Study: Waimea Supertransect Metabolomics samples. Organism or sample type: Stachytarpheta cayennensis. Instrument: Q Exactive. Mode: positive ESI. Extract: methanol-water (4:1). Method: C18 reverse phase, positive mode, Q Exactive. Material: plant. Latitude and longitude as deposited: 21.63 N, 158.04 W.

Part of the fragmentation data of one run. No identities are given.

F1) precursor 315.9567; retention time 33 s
ms2 = [(243.7301, 1), (203.1127, 1), (192.9371, 1), (187.1948, 1), (180.1941, 1), (179.9822, 100), (164.0083, 46), (131.9152, 1), (128.9928, 1), (122.9247, 15)]

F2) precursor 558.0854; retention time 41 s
ms2 = [(439.0532, 100), (397.0431, 42), (396.0347, 28), (379.0315, 90), (337.0217, 26), (307.0116, 13), (288.9994, 22), (277.0000, 63), (275.9929, 50), (233.9823, 13), (216.9789, 35), (215.9716, 24), (203.9715, 35), (198.9697, 14), (186.9687, 74), (185.9608, 39), (174.9688, 20), (173.9605, 25)]

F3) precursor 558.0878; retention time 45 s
ms2 = [(439.0529, 100), (397.0425, 34), (396.0330, 26), (379.0319, 95), (337.0212, 25), (288.9996, 17), (277.0002, 57), (275.9925, 41), (234.9901, 10), (233.9823, 16), (216.9793, 39), (215.9715, 17), (203.9712, 38), (198.9693, 13), (186.9687, 66), (185.9610, 36), (174.9686, 20), (173.9609, 24)]

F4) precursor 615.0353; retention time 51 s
ms2 = [(423.0091, 55), (404.9974, 94), (361.0085, 14), (317.0175, 25), (299.0064, 13), (267.0030, 24), (248.9916, 87), (223.0132, 29), (205.0019, 100), (186.9914, 74), (168.9810, 13), (161.0123, 42), (158.9973, 14), (143.0017, 97), (124.9912, 61), (116.9863, 16), (98.9757, 41), (84.9603, 23)]

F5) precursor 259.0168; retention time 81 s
ms2 = [(259.0161, 67), (217.9564, 5), (212.9696, 7), (212.9512, 6), (207.8748, 4), (203.0276, 6), (201.0114, 21), (197.0160, 100), (194.9408, 14), (187.0318, 23), (185.0166, 11), (183.0005, 12), (166.9461, 6), (163.0349, 9), (161.0185, 65), (154.9692, 27), (152.9478, 6), (120.9875, 20)]

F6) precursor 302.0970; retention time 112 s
ms2 = [(302.0928, 7), (258.1096, 100), (240.0989, 21), (237.9074, 25), (230.0795, 3), (224.8981, 5), (219.8963, 6), (206.8871, 5), (205.0313, 3), (198.8154, 3), (194.9410, 8), (84.9602, 3)]

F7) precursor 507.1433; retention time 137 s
ms2 = [(363.8289, 3), (313.2440, 2), (283.0795, 4), (265.0941, 2), (265.0677, 42), (247.0574, 100), (229.0482, 8), (215.0316, 19), (197.9834, 2), (196.1464, 2), (108.0086, 2), (85.0293, 2)]

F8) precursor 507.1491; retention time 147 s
ms2 = [(265.0681, 38), (247.0575, 100), (229.0464, 7), (215.0313, 13)]

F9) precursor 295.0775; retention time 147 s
ms2 = [(295.0785, 100), (277.0870, 10), (271.0165, 6), (263.0518, 39), (209.1011, 7), (168.8818, 5), (164.9204, 7), (158.9639, 8), (90.9772, 26), (85.0227, 5), (80.9485, 5), (79.8959, 5)]

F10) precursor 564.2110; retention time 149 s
ms2 = [(414.0754, 1), (366.1385, 2), (348.1260, 100), (302.0241, 2), (259.0793, 7), (245.1171, 4), (227.1072, 3), (217.8439, 1), (217.1222, 27), (215.1070, 2), (199.1116, 8), (189.1274, 11), (187.1117, 3), (174.1041, 2), (132.0114, 46), (103.9666, 1), (86.0066, 7), (85.0287, 1)]

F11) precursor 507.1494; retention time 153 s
ms2 = [(265.0680, 36), (247.0574, 100), (229.0467, 8), (219.0635, 1), (215.0312, 13)]

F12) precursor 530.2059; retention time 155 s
ms2 = [(350.1422, 8), (263.1122, 3), (247.1328, 44), (231.1367, 3), (229.1220, 59), (219.1376, 14), (214.0992, 4), (201.1272, 100), (186.1039, 3), (173.0960, 3), (153.1671, 2), (141.8310, 2), (137.0602, 3), (132.0115, 3), (127.0385, 2), (97.0285, 2)]

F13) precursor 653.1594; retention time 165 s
ms2 = [(607.1555, 39), (511.1119, 24), (487.1119, 18), (469.1018, 44), (385.0798, 18), (363.0591, 17), (321.0490, 64), (307.0503, 22), (279.0378, 68), (265.0383, 26), (261.0276, 100), (237.0268, 18), (219.0173, 62), (201.0071, 24), (185.0119, 29), (170.9961, 29), (158.9965, 44), (98.9757, 22)]

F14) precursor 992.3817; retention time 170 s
ms2 = [(227.0911, 2), (209.0807, 100), (195.0651, 12), (191.0701, 15), (177.0545, 20), (159.0439, 1), (149.0596, 6), (135.0440, 1)]

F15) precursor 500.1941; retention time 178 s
ms2 = [(482.1815, 19), (465.1776, 3), (450.1541, 28), (303.1226, 25), (303.0894, 3), (285.1122, 23), (276.1229, 100), (275.1151, 26), (257.1170, 26), (201.1282, 3), (199.1116, 8), (190.0861, 36), (190.0505, 2), (189.0795, 4), (183.1172, 3), (158.0598, 8), (87.0447, 12), (85.0292, 2)]

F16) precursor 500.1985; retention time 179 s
ms2 = [(500.2050, 28), (482.1805, 28), (450.1547, 39), (303.1221, 19), (303.0903, 3), (285.1122, 19), (277.0945, 3), (276.1228, 100), (275.1151, 30), (274.1070, 4), (259.1333, 3), (257.1170, 16), (234.1128, 7), (199.1116, 6), (190.0861, 35), (189.0791, 4), (158.0602, 7), (87.0446, 17)]

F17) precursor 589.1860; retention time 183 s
ms2 = [(589.1856, 100), (363.1038, 9), (361.0893, 19), (360.8924, 3), (329.2034, 2), (287.1606, 2), (261.0244, 3), (259.0569, 3), (249.1170, 3), (231.1364, 3), (217.0470, 15), (173.0578, 4), (95.0855, 2)]

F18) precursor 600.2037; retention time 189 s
ms2 = [(568.1686, 12), (370.0796, 4), (352.1572, 9), (249.1120, 32), (233.1536, 3), (233.1181, 3), (231.1378, 100), (213.1274, 70), (212.0371, 3), (185.1330, 6), (159.0276, 4), (127.0388, 4), (125.9265, 3), (122.0273, 16), (85.0290, 7)]

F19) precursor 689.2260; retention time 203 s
ms2 = [(689.2265, 83), (680.6434, 3), (540.5619, 2), (527.1559, 3), (451.1432, 100), (450.1353, 7), (423.1147, 3), (391.1217, 6), (387.1815, 21), (332.7395, 2), (331.1549, 2), (327.1591, 10), (297.1003, 5), (265.1096, 11), (189.0548, 2)]

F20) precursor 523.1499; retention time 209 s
ms2 = [(523.1506, 8), (505.1402, 3), (479.2245, 3), (475.1317, 4), (443.1057, 5), (313.0639, 3), (295.0543, 3), (293.0578, 4), (283.0527, 29), (273.0707, 100), (255.0599, 26), (251.0889, 3), (251.0267, 30), (243.0595, 6), (241.0442, 19), (211.0343, 9), (181.0492, 11), (169.0235, 8)]

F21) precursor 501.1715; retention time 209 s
ms2 = [(463.1527, 1), (273.0707, 100), (255.0601, 15), (243.0602, 4), (241.0445, 12), (211.0340, 6), (169.0234, 5)]

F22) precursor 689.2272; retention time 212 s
ms2 = [(689.2241, 1), (657.1998, 20), (625.1742, 49), (451.1430, 100), (450.1321, 1), (419.1161, 1), (409.1335, 1), (391.1217, 3), (387.1814, 14), (331.1554, 2), (327.1591, 4), (297.0985, 4), (265.1104, 7), (210.0857, 1), (209.0810, 3), (195.0658, 1), (177.0547, 3), (149.0587, 2)]

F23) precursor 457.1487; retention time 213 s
ms2 = [(457.1452, 25), (439.1344, 5), (411.1446, 3), (407.1111, 2), (393.1311, 2), (249.0729, 4), (248.0655, 6), (231.0626, 100), (230.0555, 3), (213.0516, 7), (209.0808, 2), (203.0678, 7), (202.0599, 5), (199.0365, 44), (198.0289, 3), (191.0698, 7), (177.0544, 16), (149.0597, 7)]

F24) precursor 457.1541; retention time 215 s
ms2 = [(457.1516, 27), (439.1461, 4), (395.1097, 2), (393.1346, 2), (249.0730, 4), (248.0652, 6), (246.0489, 2), (231.0626, 100), (230.0536, 2), (213.0518, 7), (203.0679, 7), (202.0600, 4), (201.0522, 2), (199.0364, 42), (198.0287, 3), (191.0700, 7), (177.0545, 13), (149.0596, 5)]

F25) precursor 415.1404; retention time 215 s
ms2 = [(415.1386, 26), (397.1285, 14), (383.1124, 43), (365.1017, 32), (347.0910, 17), (337.1067, 15), (321.1117, 13), (319.0956, 12), (305.0805, 16), (277.0856, 20), (207.0649, 26), (205.0858, 40), (193.0495, 20), (191.0702, 68), (191.0338, 31), (190.0624, 16), (189.0546, 100), (175.0389, 16)]

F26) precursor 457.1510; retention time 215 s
ms2 = [(457.1501, 25), (439.1459, 4), (411.1432, 2), (407.1133, 2), (393.1324, 2), (249.0727, 3), (248.0646, 5), (231.0625, 100), (213.0524, 6), (209.0805, 2), (203.0681, 7), (202.0601, 5), (201.0516, 2), (199.0364, 41), (198.0290, 3), (191.0700, 8), (177.0545, 13), (149.0594, 5)]

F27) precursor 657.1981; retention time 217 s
ms2 = [(657.1973, 4), (625.1746, 42), (451.1430, 100), (391.1211, 3), (387.1806, 20), (339.1075, 2), (327.1595, 6), (321.0916, 3), (297.0990, 6), (265.1097, 9), (195.0656, 11), (178.0578, 24), (177.0545, 53), (163.0390, 4), (146.0320, 3), (145.0288, 8), (137.0596, 3), (85.0292, 3)]

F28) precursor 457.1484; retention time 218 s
ms2 = [(457.1501, 30), (439.1486, 3), (411.1430, 3), (393.1311, 3), (249.0733, 5), (248.0654, 5), (231.0626, 100), (230.0546, 2), (213.0520, 7), (209.1532, 2), (203.0679, 7), (202.0602, 4), (199.0365, 44), (198.0284, 4), (191.0699, 7), (177.0546, 11), (149.0597, 6), (133.1005, 2)]

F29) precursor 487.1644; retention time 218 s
ms2 = [(469.1617, 9), (469.1012, 4), (455.0875, 11), (437.0797, 4), (263.0887, 100), (247.0566, 8), (245.0796, 4), (235.0947, 4), (232.1425, 3), (231.1388, 3), (231.0633, 16), (229.0469, 36), (203.0677, 72), (199.0373, 5), (198.0297, 5), (197.0207, 13), (175.0733, 12), (85.0291, 3)]

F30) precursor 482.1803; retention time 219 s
ms2 = [(482.1812, 79), (450.1575, 16), (422.1585, 5), (415.1025, 4), (318.0744, 4), (292.1175, 11), (274.1072, 100), (223.0805, 5), (223.0602, 44), (206.0809, 8), (206.0568, 7), (189.0548, 16), (188.0705, 34), (177.0547, 11), (163.0392, 7), (145.0285, 4), (91.0547, 4), (87.0445, 18)]

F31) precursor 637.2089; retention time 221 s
ms2 = [(637.2098, 12), (431.1021, 1), (429.1362, 100), (356.1522, 1), (297.9366, 1), (251.0911, 3), (249.0732, 4), (231.0629, 3), (219.0646, 1), (217.0468, 12), (207.0660, 1), (205.0487, 2), (191.0710, 1), (189.7897, 1), (189.0549, 3), (177.0544, 8), (163.0763, 1), (145.0284, 3)]

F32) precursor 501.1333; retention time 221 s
ms2 = [(501.1400, 5), (483.1265, 12), (469.1097, 4), (455.1324, 7), (451.0984, 9), (423.1039, 6), (419.0728, 6), (321.1118, 39), (306.0882, 8), (290.0943, 5), (289.0854, 24), (261.0912, 11), (217.1590, 5), (203.0684, 6), (195.0652, 10), (187.1485, 4), (175.0746, 6), (137.0597, 100)]

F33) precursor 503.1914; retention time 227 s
ms2 = [(485.1052, 2), (423.0686, 1), (263.0888, 15), (245.0780, 1), (231.0626, 100), (213.0522, 4), (203.0678, 3), (199.0365, 23), (187.1481, 1)]

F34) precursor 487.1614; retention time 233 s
ms2 = [(487.1581, 100), (469.1503, 92), (437.1266, 31), (263.0887, 98), (232.0704, 87), (231.0639, 27), (229.0470, 98), (217.0835, 38), (203.0677, 84), (201.1639, 38), (197.0204, 39), (189.1638, 53), (187.1481, 70), (159.1168, 30), (145.1011, 36), (133.1013, 29), (119.0857, 40), (95.0860, 36)]

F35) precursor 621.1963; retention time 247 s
ms2 = [(621.1943, 8), (413.1418, 8), (363.0864, 7), (337.1064, 7), (335.0907, 13), (303.0647, 17), (275.0706, 17), (231.0623, 23), (207.0655, 7), (205.0496, 7), (203.0693, 6), (191.0702, 100), (190.0630, 9), (189.0546, 37), (175.0385, 7), (159.0440, 46), (131.0493, 8), (119.0859, 6)]

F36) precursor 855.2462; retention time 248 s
ms2 = [(592.2192, 5), (455.1308, 91), (437.1810, 5), (437.1206, 95), (423.1045, 56), (405.0946, 78), (391.0779, 15), (377.0992, 16), (373.0676, 30), (247.0563, 5), (231.0622, 22), (229.0468, 100), (215.0321, 7), (199.0365, 13), (198.0287, 40), (197.0204, 23), (191.0697, 4), (189.0552, 7)]

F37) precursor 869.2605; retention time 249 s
ms2 = [(455.1918, 3), (455.1307, 49), (437.1203, 94), (423.1064, 12), (409.1241, 3), (405.0940, 24), (377.1001, 8), (376.2110, 2), (373.0674, 15), (261.0728, 4), (247.0580, 3), (231.0629, 13), (230.0558, 3), (229.0470, 100), (199.0360, 9), (198.0287, 10), (197.0213, 12), (191.0699, 4)]

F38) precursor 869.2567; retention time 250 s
ms2 = [(468.1148, 4), (455.1299, 34), (437.1204, 66), (423.1039, 10), (409.1237, 3), (405.0935, 19), (397.1259, 3), (377.0989, 6), (373.0690, 11), (345.0748, 3), (231.0629, 16), (229.0469, 100), (208.9053, 2), (199.0366, 9), (198.0289, 9), (197.0209, 15), (191.0692, 4), (129.0357, 2)]

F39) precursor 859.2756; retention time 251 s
ms2 = [(455.1301, 68), (437.1195, 68), (427.1362, 62), (423.1012, 15), (409.1253, 54), (405.0945, 23), (381.1302, 12), (377.0997, 15), (373.0703, 19), (353.1346, 12), (349.1043, 13), (231.0638, 19), (229.0469, 100), (203.0678, 52), (199.0369, 15), (198.0292, 17), (197.0216, 21), (195.0649, 40)]

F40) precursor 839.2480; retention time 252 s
ms2 = [(632.7032, 5), (455.1303, 61), (437.1203, 78), (423.1053, 19), (409.1260, 5), (407.1120, 9), (405.0914, 28), (377.0996, 16), (373.0689, 14), (345.0778, 5), (247.1533, 6), (231.0625, 22), (229.0470, 100), (199.0366, 8), (198.0297, 20), (197.0207, 19), (191.0704, 12), (189.0546, 5)]

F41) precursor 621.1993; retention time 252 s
ms2 = [(621.1933, 6), (571.1565, 5), (395.1148, 6), (363.0843, 6), (345.0764, 5), (335.0900, 5), (331.0607, 5), (321.0775, 4), (303.0642, 10), (275.0713, 8), (205.0504, 8), (192.0786, 5), (191.0702, 100), (189.0546, 29), (177.0554, 5), (159.0441, 42), (131.0497, 6), (119.0860, 4)]

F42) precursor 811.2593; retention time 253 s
ms2 = [(658.1885, 3), (455.1295, 10), (437.1206, 12), (423.1042, 4), (405.0949, 6), (397.1280, 40), (379.1155, 5), (373.0676, 3), (365.1018, 15), (231.0637, 6), (229.0475, 13), (199.0361, 4), (197.0204, 4), (191.0701, 100), (190.0623, 5), (189.0547, 21), (159.0441, 30), (119.0857, 5)]

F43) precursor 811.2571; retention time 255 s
ms2 = [(634.4263, 2), (455.1309, 3), (437.1170, 7), (405.0918, 2), (397.1277, 39), (365.1015, 17), (229.0476, 5), (197.0212, 2), (191.0702, 100), (190.0625, 6), (189.0544, 23), (187.1472, 2), (185.1330, 2), (159.0440, 30), (131.0492, 2), (129.0549, 2), (119.0854, 3), (85.0291, 5)]

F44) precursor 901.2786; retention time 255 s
ms2 = [(576.0237, 4), (469.1511, 22), (455.1313, 58), (451.1377, 11), (437.1213, 86), (437.0656, 6), (423.1045, 10), (419.1093, 8), (405.9699, 4), (405.0938, 25), (377.1000, 8), (373.0688, 13), (231.0624, 21), (229.0699, 7), (229.0472, 100), (199.0363, 11), (198.0284, 16), (197.0210, 15)]

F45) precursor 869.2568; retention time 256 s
ms2 = [(802.8256, 3), (556.7982, 3), (455.1309, 45), (437.1206, 67), (423.1005, 5), (409.1264, 3), (405.0942, 33), (377.1005, 6), (373.0675, 22), (349.1104, 3), (247.0576, 4), (231.0625, 16), (230.0533, 3), (229.0470, 100), (199.0366, 7), (198.0291, 9), (197.0213, 24), (191.0698, 4)]

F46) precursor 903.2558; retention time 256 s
ms2 = [(471.1624, 20), (471.1037, 37), (455.1314, 51), (453.0935, 57), (439.0777, 7), (437.1214, 65), (423.1069, 7), (421.0648, 21), (405.0941, 19), (393.0640, 20), (373.0678, 15), (245.0206, 33), (231.0637, 37), (230.0522, 8), (229.0470, 100), (199.0366, 16), (198.0278, 13), (197.0212, 13)]

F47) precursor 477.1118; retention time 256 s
ms2 = [(459.1028, 9), (413.0992, 6), (391.1147, 21), (363.1204, 26), (359.0903, 5), (357.0694, 8), (335.1259, 6), (335.0886, 7), (325.0446, 14), (317.0793, 6), (303.0632, 9), (275.0679, 6), (253.0444, 100), (221.0186, 38), (195.0380, 9), (163.0388, 4), (147.0030, 5), (90.9773, 5)]

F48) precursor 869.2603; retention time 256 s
ms2 = [(817.0018, 2), (455.1308, 42), (437.1209, 72), (423.1051, 9), (419.1110, 2), (409.1274, 3), (405.0944, 43), (377.1011, 5), (373.0684, 19), (345.0725, 2), (276.0755, 2), (231.0627, 15), (229.0470, 100), (199.0360, 11), (198.0286, 9), (197.0210, 19), (191.0707, 2), (95.9969, 2)]

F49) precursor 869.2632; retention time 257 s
ms2 = [(667.8273, 2), (455.1312, 53), (437.1202, 86), (423.1045, 10), (419.1123, 2), (409.1273, 2), (405.0940, 60), (377.0995, 6), (373.0681, 32), (345.0734, 4), (269.7840, 2), (231.0626, 17), (230.0546, 2), (229.0469, 100), (199.0367, 9), (198.0287, 11), (197.0208, 27), (191.0705, 2)]

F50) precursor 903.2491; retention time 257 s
ms2 = [(471.1047, 44), (455.1308, 55), (453.0942, 57), (437.1207, 66), (421.0643, 27), (405.0948, 22), (393.0663, 21), (377.0999, 13), (373.0678, 13), (245.0199, 27), (235.0296, 9), (231.0624, 42), (229.0468, 100), (223.0969, 9), (199.0368, 23), (198.0290, 11), (197.0210, 20), (191.0709, 10)]

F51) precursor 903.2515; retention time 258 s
ms2 = [(471.1654, 19), (471.1033, 38), (455.1307, 55), (453.0919, 63), (439.0779, 11), (437.1207, 73), (423.1063, 7), (421.0641, 25), (405.0953, 22), (393.0669, 16), (373.0695, 14), (245.0211, 38), (231.0624, 43), (230.0538, 8), (229.0473, 100), (199.0371, 19), (198.0293, 9), (197.0222, 12)]

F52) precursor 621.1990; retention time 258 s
ms2 = [(621.1956, 4), (395.1134, 5), (363.0882, 12), (345.0773, 8), (335.0926, 9), (331.0617, 9), (307.0959, 5), (303.0641, 15), (275.0697, 13), (247.0761, 5), (205.0502, 10), (192.0779, 6), (191.0703, 100), (190.0626, 6), (189.0545, 42), (177.0554, 7), (159.0441, 46), (131.0496, 6)]

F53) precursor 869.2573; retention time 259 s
ms2 = [(455.1309, 57), (437.1203, 82), (423.1048, 11), (419.1093, 3), (409.1254, 2), (405.0940, 33), (381.1287, 2), (377.0991, 7), (373.0678, 18), (345.0730, 3), (247.0574, 2), (231.0626, 18), (230.0547, 2), (229.0469, 100), (199.0362, 11), (198.0284, 13), (197.0210, 22), (191.0704, 4)]

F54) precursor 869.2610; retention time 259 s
ms2 = [(455.1308, 53), (437.1204, 76), (423.1051, 11), (419.1101, 2), (409.1264, 2), (405.0936, 28), (377.0992, 7), (373.0683, 17), (345.0734, 2), (247.0582, 2), (231.0623, 18), (230.0549, 2), (229.0469, 100), (202.0601, 2), (199.0368, 10), (198.0285, 11), (197.0207, 18), (191.0701, 2)]

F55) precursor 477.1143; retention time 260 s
ms2 = [(459.1010, 7), (441.0914, 4), (413.0981, 7), (391.1158, 16), (381.0722, 4), (363.1203, 23), (357.0710, 5), (335.1265, 4), (335.0899, 8), (325.0429, 11), (317.0774, 4), (303.0624, 7), (253.0445, 100), (221.0183, 38), (195.0387, 7), (174.9983, 4), (147.0029, 7), (90.9772, 8)]

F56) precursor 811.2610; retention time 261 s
ms2 = [(455.1303, 5), (437.1212, 4), (405.0955, 2), (397.1281, 41), (365.1017, 16), (229.0475, 8), (207.0654, 2), (201.1648, 2), (191.0702, 100), (190.0623, 5), (189.0544, 25), (187.1483, 2), (177.1650, 2), (175.1473, 2), (168.9560, 2), (159.0440, 23), (131.0495, 3), (85.0290, 5)]

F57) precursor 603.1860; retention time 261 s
ms2 = [(603.1841, 10), (571.1606, 4), (408.1201, 11), (363.0882, 10), (345.0787, 7), (335.0922, 5), (331.0611, 5), (303.0662, 6), (275.0707, 9), (205.0498, 24), (192.0777, 37), (191.0702, 100), (191.0343, 8), (190.0630, 4), (189.0548, 38), (177.0553, 12), (173.0233, 23), (159.0441, 39)]

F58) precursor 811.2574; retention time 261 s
ms2 = [(579.6990, 2), (455.1302, 2), (437.1194, 3), (397.1282, 39), (379.1141, 2), (365.1023, 15), (229.0469, 4), (201.1633, 2), (191.0701, 100), (190.0625, 5), (189.0545, 23), (159.0440, 23), (131.0503, 2), (119.0859, 2), (103.1432, 1), (91.9527, 2), (85.0291, 2), (80.8934, 1)]

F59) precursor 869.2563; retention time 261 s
ms2 = [(658.8278, 4), (508.1448, 3), (455.1311, 48), (437.1201, 63), (423.1058, 7), (418.3923, 3), (409.1235, 2), (405.0953, 22), (377.0996, 8), (373.0696, 14), (312.0525, 3), (231.0625, 15), (229.0470, 100), (199.0364, 6), (198.0288, 10), (197.0213, 17), (191.0701, 5), (189.0551, 2)]

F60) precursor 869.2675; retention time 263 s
ms2 = [(739.0244, 3), (455.1312, 48), (437.1741, 5), (437.1198, 72), (423.1042, 4), (405.0940, 28), (404.8647, 3), (377.1003, 5), (373.0700, 11), (301.1284, 3), (276.0789, 3), (231.0632, 17), (229.0687, 5), (229.0470, 100), (199.0378, 9), (198.0290, 8), (197.0211, 18), (191.0705, 7)]

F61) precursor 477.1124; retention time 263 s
ms2 = [(459.1023, 8), (441.0922, 5), (413.0977, 6), (391.1153, 21), (363.1203, 25), (357.0699, 8), (335.1258, 7), (335.0883, 8), (325.0452, 11), (317.0775, 4), (303.0649, 10), (275.0676, 9), (253.0445, 100), (221.0187, 38), (195.0395, 8), (174.9978, 4), (147.0032, 6), (90.9772, 6)]

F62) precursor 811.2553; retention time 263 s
ms2 = [(736.9882, 3), (503.7626, 2), (463.3797, 2), (455.1308, 5), (437.1205, 6), (410.2268, 2), (397.1276, 40), (365.1019, 14), (319.0589, 2), (229.0471, 6), (191.0701, 100), (190.0619, 3), (189.0545, 22), (181.7906, 2), (175.0394, 3), (159.0440, 22), (115.0931, 2), (85.0293, 3)]

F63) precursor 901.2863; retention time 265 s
ms2 = [(472.4424, 3), (469.1476, 27), (455.1308, 41), (451.1341, 7), (437.1207, 73), (437.0649, 6), (429.0183, 4), (423.1022, 7), (419.1080, 6), (405.0942, 21), (377.1007, 6), (373.0695, 12), (231.0632, 16), (230.0489, 3), (229.0470, 100), (199.0368, 12), (198.0287, 10), (197.0208, 20)]

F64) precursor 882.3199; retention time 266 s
ms2 = [(731.9500, 2), (686.2743, 2), (683.6227, 2), (415.1384, 67), (397.1279, 100), (395.6972, 2), (365.1017, 16), (305.0827, 3), (242.2383, 2), (191.0701, 62), (190.0627, 3), (189.0545, 15), (159.0441, 12), (158.1249, 2)]

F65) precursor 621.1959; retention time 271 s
ms2 = [(571.1526, 5), (363.0867, 10), (335.0904, 18), (307.0976, 4), (303.0654, 17), (275.0705, 22), (247.0751, 9), (207.0648, 5), (206.0580, 5), (205.0495, 23), (192.0784, 17), (191.0701, 100), (191.0338, 7), (190.0618, 5), (189.0544, 24), (177.0547, 11), (173.0233, 10), (159.0440, 35)]

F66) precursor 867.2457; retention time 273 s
ms2 = [(680.4949, 4), (455.1310, 55), (437.1206, 76), (435.1044, 19), (423.1062, 13), (407.1099, 7), (405.0937, 22), (403.0793, 9), (377.0973, 7), (373.0680, 10), (258.8474, 4), (231.0626, 14), (229.0695, 6), (229.0470, 100), (228.0415, 4), (199.0362, 12), (198.0290, 35), (197.0209, 18)]

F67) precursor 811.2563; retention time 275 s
ms2 = [(455.1307, 61), (437.1202, 77), (423.1045, 10), (409.1235, 2), (405.0940, 24), (379.1147, 88), (377.0997, 7), (373.0677, 18), (345.0737, 3), (247.0575, 3), (231.0626, 14), (229.0469, 100), (211.0356, 2), (199.0364, 10), (198.0288, 11), (197.0208, 17), (191.0699, 6), (189.0550, 3)]

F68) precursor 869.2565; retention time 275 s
ms2 = [(457.1402, 9), (455.1316, 63), (438.1245, 8), (437.1205, 75), (423.1053, 11), (419.1097, 8), (405.0940, 35), (377.0995, 9), (373.0695, 15), (249.0737, 12), (231.0632, 50), (230.0539, 12), (229.0471, 100), (199.0359, 15), (198.0284, 17), (197.0204, 12), (189.0546, 14), (91.9470, 7)]

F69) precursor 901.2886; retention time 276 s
ms2 = [(607.2037, 4), (469.1469, 63), (455.1312, 63), (451.1357, 19), (437.1202, 81), (423.1018, 5), (419.1078, 6), (405.0940, 28), (377.0989, 7), (373.0684, 11), (245.0781, 37), (231.0629, 19), (229.0469, 100), (217.0840, 13), (213.0523, 4), (199.0367, 10), (198.0287, 10), (197.0206, 18)]

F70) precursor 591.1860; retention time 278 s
ms2 = [(591.1921, 3), (367.1181, 4), (366.1099, 68), (365.1012, 41), (334.0830, 100), (333.0745, 12), (319.0597, 10), (318.0505, 15), (307.0960, 5), (306.0886, 11), (305.0808, 9), (291.0652, 4), (278.0927, 10), (274.0618, 14), (207.0651, 5), (191.0701, 27), (189.0545, 29), (159.0441, 7)]

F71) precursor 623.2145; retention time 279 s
ms2 = [(512.6091, 2), (397.1280, 20), (365.1012, 11), (363.0845, 2), (209.0803, 2), (207.0655, 4), (193.0500, 5), (191.0701, 100), (190.0627, 2), (189.0544, 31), (177.0546, 24), (175.0393, 4), (159.0440, 27), (149.0593, 11), (147.0448, 2), (131.0492, 2), (119.0856, 3), (93.0702, 2)]

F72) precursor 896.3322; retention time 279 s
ms2 = [(614.0422, 2), (429.1535, 22), (415.1941, 3), (415.1380, 60), (397.1277, 100), (365.1006, 22), (347.0906, 4), (337.1074, 4), (319.0938, 2), (305.0802, 2), (221.0807, 20), (207.0653, 4), (193.0862, 2), (191.0700, 71), (190.0625, 17), (189.0544, 21), (175.0392, 2), (159.0441, 11)]

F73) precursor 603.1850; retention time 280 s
ms2 = [(603.1821, 10), (571.1610, 6), (365.1035, 6), (363.0851, 8), (335.0899, 5), (305.0805, 10), (303.0649, 7), (275.0708, 8), (205.0494, 32), (192.0779, 27), (191.0701, 100), (191.0335, 9), (190.0626, 5), (189.0544, 25), (177.0548, 8), (173.0232, 21), (159.0440, 31), (132.0572, 7)]

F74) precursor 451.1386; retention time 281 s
ms2 = [(451.1359, 100), (433.1291, 2), (425.0563, 2), (423.1415, 4), (419.1096, 86), (395.1466, 4), (391.1147, 56), (387.0842, 12), (363.1228, 2), (359.0887, 12), (317.0793, 3), (310.7145, 2), (267.1018, 8), (245.0783, 30), (229.0475, 6), (217.0835, 10), (213.0523, 6), (198.0287, 6)]
